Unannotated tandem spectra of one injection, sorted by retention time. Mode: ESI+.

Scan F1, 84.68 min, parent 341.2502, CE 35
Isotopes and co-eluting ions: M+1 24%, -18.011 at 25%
231.108 4, 245.233 4, 247.243 7, 299.309 4, 305.200 5, 323.275 100

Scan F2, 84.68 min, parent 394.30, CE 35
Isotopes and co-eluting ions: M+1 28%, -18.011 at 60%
167.013 4, 176.872 13, 229.071 3, 256.876 4, 258.274 4, 264.198 13, 266.125 7, 271.230 5, 279.692 7, 285.227 3, 291.053 7, 309.901 4, 323.347 7, 327.220 28, 341.258 100, 345.087 5, 349.749 4, 358.232 6, 359.146 6, 375.970 20, 377.306 6

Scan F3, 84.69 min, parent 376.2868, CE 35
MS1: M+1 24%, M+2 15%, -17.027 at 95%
179.036 4, 211.159 3, 251.099 11, 268.963 8, 285.872 7, 288.199 4, 291.289 5, 300.791 4, 327.270 45, 341.234 100, 358.359 21, 359.221 68

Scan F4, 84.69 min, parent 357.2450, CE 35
251.290 20, 265.260 5, 341.260 100

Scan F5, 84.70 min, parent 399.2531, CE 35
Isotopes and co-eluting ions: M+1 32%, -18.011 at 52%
185.010 4, 227.234 5, 228.160 10, 255.218 7, 268.284 7, 269.207 12, 271.269 6, 282.054 5, 289.260 4, 295.999 4, 297.206 11, 311.268 48, 313.263 6, 325.180 5, 327.282 11, 341.385 5, 353.202 7, 356.103 6, 380.693 10, 381.304 100, 382.227 4

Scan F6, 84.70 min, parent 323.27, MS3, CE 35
101.064 5, 124.980 14, 135.035 7, 141.178 11, 149.626 7, 154.981 4, 161.238 8, 163.370 10, 169.152 7, 183.317 7, 191.116 29, 197.211 53, 209.072 9, 211.310 9, 213.122 14, 225.204 18, 227.386 15, 241.287 18, 245.357 24, 247.289 40, 255.384 7, 267.133 7, 287.374 63, 295.115 43, 305.358 100

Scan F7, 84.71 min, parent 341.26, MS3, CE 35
109.232 5, 110.896 4, 134.662 3, 151.107 7, 156.946 6, 159.103 8, 168.953 11, 172.967 20, 182.940 13, 196.938 11, 201.129 10, 203.334 13, 233.336 19, 251.342 7, 253.431 3, 257.169 12, 277.342 6, 312.989 4, 323.226 100

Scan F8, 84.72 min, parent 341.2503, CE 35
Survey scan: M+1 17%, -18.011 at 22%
231.183 4, 245.227 3, 247.292 5, 305.318 4, 323.248 100

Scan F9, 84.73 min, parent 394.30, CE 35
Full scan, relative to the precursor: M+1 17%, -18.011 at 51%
148.964 10, 193.019 6, 206.145 8, 219.135 14, 239.127 10, 271.167 10, 274.098 3, 336.044 14, 341.284 100, 376.127 27, 377.074 17

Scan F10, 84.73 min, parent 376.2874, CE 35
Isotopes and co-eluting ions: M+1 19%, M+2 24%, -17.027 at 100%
146.939 4, 211.103 11, 219.164 4, 261.001 5, 299.285 4, 323.313 8, 327.315 9, 341.176 100, 357.855 18, 359.167 75

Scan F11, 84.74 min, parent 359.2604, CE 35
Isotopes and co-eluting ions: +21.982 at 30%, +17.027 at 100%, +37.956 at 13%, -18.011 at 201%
247.300 4, 265.271 10, 269.855 5, 323.662 4, 341.392 100

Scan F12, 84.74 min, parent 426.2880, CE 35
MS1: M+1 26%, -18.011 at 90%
135.077 4, 150.884 5, 262.317 3, 270.338 4, 321.180 4, 322.103 3, 325.251 16, 352.296 4, 371.344 4, 381.888 5, 390.166 10, 390.989 10, 395.358 7, 396.199 6, 408.184 100

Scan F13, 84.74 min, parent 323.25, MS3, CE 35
97.053 4, 117.256 8, 123.112 8, 128.902 5, 143.002 11, 149.120 8, 151.009 6, 165.218 10, 169.089 20, 183.133 37, 185.271 7, 197.019 33, 205.218 22, 211.215 7, 213.138 6, 219.227 17, 227.085 5, 230.774 4, 239.365 6, 245.298 8, 247.145 24, 253.333 11, 268.922 6, 277.209 9, 287.288 14, 295.459 7, 303.316 7, 305.334 100

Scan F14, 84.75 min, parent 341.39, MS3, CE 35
133.047 7, 134.972 10, 137.174 7, 159.021 11, 173.023 22, 187.105 13, 215.230 4, 227.326 3, 231.131 5, 233.053 9, 241.585 10, 242.907 5, 247.315 22, 251.410 13, 264.552 3, 271.248 20, 297.350 4, 298.954 8, 305.030 23, 313.111 4, 323.308 100

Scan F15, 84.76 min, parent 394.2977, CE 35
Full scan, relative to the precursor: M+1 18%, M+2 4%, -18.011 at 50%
130.940 5, 135.127 6, 151.027 4, 169.010 4, 224.997 6, 259.141 7, 263.132 3, 271.178 36, 283.238 21, 287.060 6, 288.831 4, 304.164 11, 322.120 31, 323.397 7, 327.170 15, 329.121 10, 341.290 100, 350.154 11, 351.334 6, 353.353 7, 358.410 4, 362.776 8, 376.021 15, 376.679 32, 377.332 36, 378.271 11

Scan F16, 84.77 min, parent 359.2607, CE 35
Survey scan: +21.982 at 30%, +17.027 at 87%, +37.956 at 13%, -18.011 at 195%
265.138 8, 315.004 6, 340.717 14, 341.342 100

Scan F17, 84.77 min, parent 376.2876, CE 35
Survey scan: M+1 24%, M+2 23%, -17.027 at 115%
140.036 3, 167.091 9, 220.077 5, 243.880 4, 291.158 18, 327.309 25, 335.284 4, 341.262 100, 345.164 6, 359.235 26

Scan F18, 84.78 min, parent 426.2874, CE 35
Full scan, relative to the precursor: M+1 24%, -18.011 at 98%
125.064 6, 193.094 6, 245.166 3, 269.278 5, 273.302 7, 281.327 3, 302.058 3, 314.386 4, 326.071 13, 335.841 4, 339.420 5, 342.235 7, 357.258 9, 363.970 4, 366.384 8, 372.358 12, 373.000 3, 382.297 3, 391.716 9, 394.950 5, 398.442 12, 406.342 6, 407.398 7, 408.254 100, 409.360 13

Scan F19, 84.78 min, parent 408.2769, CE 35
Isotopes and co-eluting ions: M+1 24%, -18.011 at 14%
153.024 7, 163.110 7, 166.959 7, 170.891 5, 189.168 3, 201.201 4, 227.280 7, 233.134 4, 239.242 5, 241.235 5, 245.243 10, 257.180 11, 271.240 10, 283.211 3, 299.372 4, 309.977 4, 323.243 22, 324.357 5, 341.346 100, 350.235 5, 355.398 7, 359.165 14, 360.235 5, 364.053 22, 367.339 13, 372.728 4, 389.810 34, 391.260 29

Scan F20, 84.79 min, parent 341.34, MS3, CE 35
120.829 7, 134.903 26, 143.074 23, 144.935 11, 157.348 5, 158.970 16, 162.738 8, 163.421 7, 175.063 13, 215.244 31, 217.130 8, 225.147 14, 227.056 4, 233.108 24, 243.450 5, 247.062 6, 281.531 17, 299.491 25, 312.154 11, 314.255 13, 323.275 100

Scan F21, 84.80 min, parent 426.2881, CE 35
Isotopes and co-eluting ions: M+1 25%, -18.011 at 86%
165.093 5, 203.245 7, 205.148 4, 227.279 5, 251.199 3, 261.083 5, 281.317 10, 286.220 5, 312.911 3, 322.112 8, 328.264 3, 338.368 3, 354.288 6, 366.087 5, 372.207 4, 380.278 7, 390.442 7, 391.081 6, 392.948 4, 408.099 100, 409.249 14

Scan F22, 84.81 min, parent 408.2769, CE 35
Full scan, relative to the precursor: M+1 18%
128.937 7, 175.054 8, 187.093 16, 198.941 10, 208.982 15, 211.154 9, 214.970 30, 228.924 7, 240.996 9, 257.180 6, 261.181 7, 270.763 24, 301.997 7, 318.137 10, 321.318 12, 332.710 13, 337.296 18, 341.325 77, 342.833 8, 344.341 6, 355.177 41, 359.410 23, 362.205 8, 364.394 22, 367.380 44, 372.813 7, 390.669 100, 391.452 6

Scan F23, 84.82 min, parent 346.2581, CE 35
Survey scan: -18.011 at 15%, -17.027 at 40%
121.067 5, 122.908 5, 137.080 5, 149.026 11, 167.075 5, 170.937 5, 181.077 5, 183.037 5, 188.999 5, 195.079 4, 197.142 7, 201.099 5, 209.114 9, 211.089 6, 223.044 5, 239.144 9, 261.280 9, 265.238 5, 275.208 9, 279.283 30, 281.120 9, 293.106 20, 296.343 7, 297.211 13, 310.359 23, 315.035 28, 328.168 100, 329.127 25

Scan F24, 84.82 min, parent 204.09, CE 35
95.951 17, 114.004 44, 126.036 47, 126.954 6, 137.979 26, 144.020 100, 145.060 5, 149.929 7, 155.960 25, 162.021 5, 167.892 86, 186.094 43

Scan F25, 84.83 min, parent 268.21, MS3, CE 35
212.012 100, 252.247 7

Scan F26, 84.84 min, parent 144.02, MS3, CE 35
126.002 100

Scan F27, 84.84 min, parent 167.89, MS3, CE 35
99.050 5, 107.893 4, 109.944 59, 125.935 100, 126.986 14, 137.939 40, 139.776 4, 149.957 49

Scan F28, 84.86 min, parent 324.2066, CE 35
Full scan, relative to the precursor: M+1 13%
212.036 6, 268.235 100

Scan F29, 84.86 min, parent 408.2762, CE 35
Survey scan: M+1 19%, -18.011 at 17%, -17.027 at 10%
184.919 6, 227.119 6, 241.121 4, 251.280 3, 254.234 3, 257.133 5, 271.204 13, 272.985 4, 281.257 10, 302.260 6, 314.267 6, 323.349 62, 332.856 5, 341.364 100, 345.309 10, 350.993 5, 356.791 8, 358.847 11, 364.220 5, 366.823 4, 372.704 4, 373.399 4, 377.011 4, 380.705 4, 389.679 19, 390.304 59, 391.058 11, 391.857 4

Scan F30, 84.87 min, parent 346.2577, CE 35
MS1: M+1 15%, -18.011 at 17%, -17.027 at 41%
120.008 10, 126.933 9, 141.187 12, 148.990 7, 156.802 9, 165.159 24, 177.116 9, 193.180 14, 202.977 8, 207.118 10, 210.904 10, 215.067 8, 223.246 23, 225.023 9, 227.169 11, 239.053 10, 251.221 18, 253.315 10, 258.169 11, 275.061 20, 279.312 53, 293.312 22, 297.119 25, 299.965 17, 302.725 13, 314.933 20, 328.249 100, 329.036 67

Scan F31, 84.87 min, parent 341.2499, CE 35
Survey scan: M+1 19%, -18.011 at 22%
247.155 4, 307.277 5, 324.723 9, 325.364 100

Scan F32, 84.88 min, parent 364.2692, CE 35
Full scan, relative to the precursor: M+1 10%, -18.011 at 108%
108.921 15, 111.096 5, 127.050 4, 134.887 9, 139.149 5, 141.061 4, 148.922 5, 155.062 5, 167.106 4, 194.931 11, 203.086 22, 219.061 10, 221.148 4, 225.286 14, 231.146 9, 232.205 6, 246.267 4, 250.301 5, 273.758 12, 286.001 7, 287.797 6, 305.238 29, 305.939 12, 319.720 5, 323.270 12, 332.228 21, 346.223 100, 347.199 55

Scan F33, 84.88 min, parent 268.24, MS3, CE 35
212.046 100, 252.069 12

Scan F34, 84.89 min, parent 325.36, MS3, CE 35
94.860 4, 116.928 7, 142.975 11, 151.286 6, 157.059 3, 171.208 19, 183.143 9, 185.013 6, 199.102 4, 201.362 11, 223.177 19, 247.197 67, 249.485 6, 265.387 19, 289.763 14, 297.260 16, 307.205 100

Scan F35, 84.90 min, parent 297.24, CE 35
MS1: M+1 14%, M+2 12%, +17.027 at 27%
196.991 4, 211.076 4, 239.170 9, 243.083 6, 261.065 8, 279.232 100

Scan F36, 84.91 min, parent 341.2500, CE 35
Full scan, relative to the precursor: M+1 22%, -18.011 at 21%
307.351 6, 325.278 100

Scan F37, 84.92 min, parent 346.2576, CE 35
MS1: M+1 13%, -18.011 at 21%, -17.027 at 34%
153.158 4, 163.158 4, 169.090 3, 170.877 3, 193.024 12, 194.841 6, 199.192 3, 210.871 9, 227.253 4, 233.030 7, 234.938 4, 241.219 5, 243.115 3, 249.107 5, 251.000 16, 253.122 3, 275.219 14, 279.291 28, 287.275 6, 297.099 11, 310.246 26, 311.056 10, 314.988 4, 318.393 3, 328.113 100, 329.090 35

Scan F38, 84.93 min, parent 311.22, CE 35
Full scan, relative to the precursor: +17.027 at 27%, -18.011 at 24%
235.112 4, 253.254 4, 265.038 4, 267.312 5, 275.260 13, 293.235 100

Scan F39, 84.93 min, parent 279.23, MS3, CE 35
96.991 10, 98.950 4, 112.885 5, 139.216 6, 142.926 3, 144.964 10, 146.939 30, 151.303 6, 159.277 5, 160.997 13, 165.107 5, 169.259 35, 173.215 13, 183.055 20, 189.285 5, 197.078 16, 201.210 6, 203.177 16, 208.977 12, 213.237 5, 219.158 16, 221.159 23, 223.486 7, 224.659 7, 233.087 4, 237.212 29, 243.378 9, 261.205 100

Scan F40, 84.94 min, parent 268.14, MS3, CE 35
212.052 100, 252.139 8

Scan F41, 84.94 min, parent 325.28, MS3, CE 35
128.864 3, 149.190 4, 163.069 3, 171.087 9, 183.083 6, 191.078 4, 205.143 6, 228.955 4, 243.291 4, 247.323 30, 249.302 8, 269.442 5, 278.801 3, 279.480 3, 307.355 100

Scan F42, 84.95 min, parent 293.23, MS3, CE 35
99.066 3, 136.955 8, 149.061 3, 161.045 7, 177.319 17, 193.257 10, 194.881 5, 197.031 14, 205.194 4, 209.269 20, 213.191 15, 217.236 5, 221.437 8, 233.197 15, 235.202 19, 237.422 6, 245.223 4, 247.003 11, 249.246 5, 251.232 18, 255.057 4, 257.274 38, 265.512 10, 275.268 100

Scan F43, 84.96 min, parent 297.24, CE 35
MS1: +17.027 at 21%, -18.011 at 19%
183.014 4, 197.010 5, 211.015 4, 225.087 5, 239.103 12, 243.043 9, 251.081 3, 261.064 11, 279.148 100

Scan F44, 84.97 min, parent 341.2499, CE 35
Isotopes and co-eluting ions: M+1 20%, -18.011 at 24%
247.251 4, 307.173 9, 325.242 100, 334.359 3

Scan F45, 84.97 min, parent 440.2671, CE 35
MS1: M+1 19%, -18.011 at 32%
159.195 6, 245.125 11, 246.074 7, 249.295 10, 258.895 10, 261.808 10, 263.082 8, 275.177 6, 277.115 23, 295.313 11, 297.890 7, 299.301 12, 321.203 5, 339.221 18, 341.992 15, 343.229 8, 353.403 22, 355.088 8, 357.254 7, 378.369 7, 386.672 17, 394.143 31, 411.302 12, 421.448 33, 422.203 100, 423.085 14, 425.276 7, 430.872 24

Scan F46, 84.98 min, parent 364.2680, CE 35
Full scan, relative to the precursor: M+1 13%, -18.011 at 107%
121.025 5, 126.860 11, 132.923 5, 147.042 15, 157.023 4, 164.060 7, 185.095 12, 203.000 40, 226.821 4, 230.092 6, 241.086 7, 259.254 6, 266.243 4, 278.122 10, 283.260 20, 287.230 11, 295.227 11, 297.114 13, 302.127 7, 303.356 13, 305.014 71, 314.973 19, 323.201 6, 329.100 25, 332.690 18, 337.150 9, 346.301 71, 347.158 100

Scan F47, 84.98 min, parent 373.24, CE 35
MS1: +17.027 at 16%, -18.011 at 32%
161.037 4, 228.979 3, 243.152 5, 253.172 3, 265.125 4, 271.185 5, 281.109 10, 323.377 3, 327.260 4, 337.373 13, 338.097 4, 341.891 12, 355.264 100, 356.040 8, 358.168 6

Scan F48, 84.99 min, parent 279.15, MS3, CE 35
94.911 12, 96.991 6, 104.996 9, 106.818 6, 109.187 5, 118.948 10, 121.067 9, 122.966 22, 130.990 9, 136.985 15, 139.021 6, 147.030 11, 150.974 11, 159.023 5, 161.212 12, 165.141 19, 168.355 8, 169.078 7, 181.231 14, 182.901 34, 197.083 17, 203.201 17, 209.271 20, 219.389 17, 221.227 54, 237.220 22, 243.131 87, 261.191 100

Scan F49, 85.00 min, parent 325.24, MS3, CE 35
124.876 12, 131.101 8, 142.959 22, 180.763 18, 245.557 10, 247.382 51, 249.421 16, 287.790 28, 307.303 100

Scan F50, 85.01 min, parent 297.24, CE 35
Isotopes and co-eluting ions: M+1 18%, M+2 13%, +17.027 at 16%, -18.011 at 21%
183.087 5, 197.027 6, 207.180 3, 221.250 4, 224.951 6, 237.156 3, 239.132 10, 243.107 6, 251.052 4, 260.856 5, 279.163 100

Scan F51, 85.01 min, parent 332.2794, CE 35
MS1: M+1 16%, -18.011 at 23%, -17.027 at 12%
113.050 4, 124.009 9, 125.021 5, 139.120 4, 159.056 5, 179.112 7, 183.090 14, 208.932 3, 217.269 6, 221.119 6, 224.996 3, 227.277 5, 236.850 11, 238.913 13, 241.234 34, 243.019 10, 253.296 32, 255.036 12, 258.314 5, 283.067 10, 289.058 18, 297.120 4, 301.271 9, 312.983 12, 314.364 92, 315.160 100

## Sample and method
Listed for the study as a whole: food metagenome, blank sample
MS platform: LTQ-FT (Thermo Fisher Scientific)
This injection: food: Lactic acid bacteria beverages; organism: food metagenome
Project: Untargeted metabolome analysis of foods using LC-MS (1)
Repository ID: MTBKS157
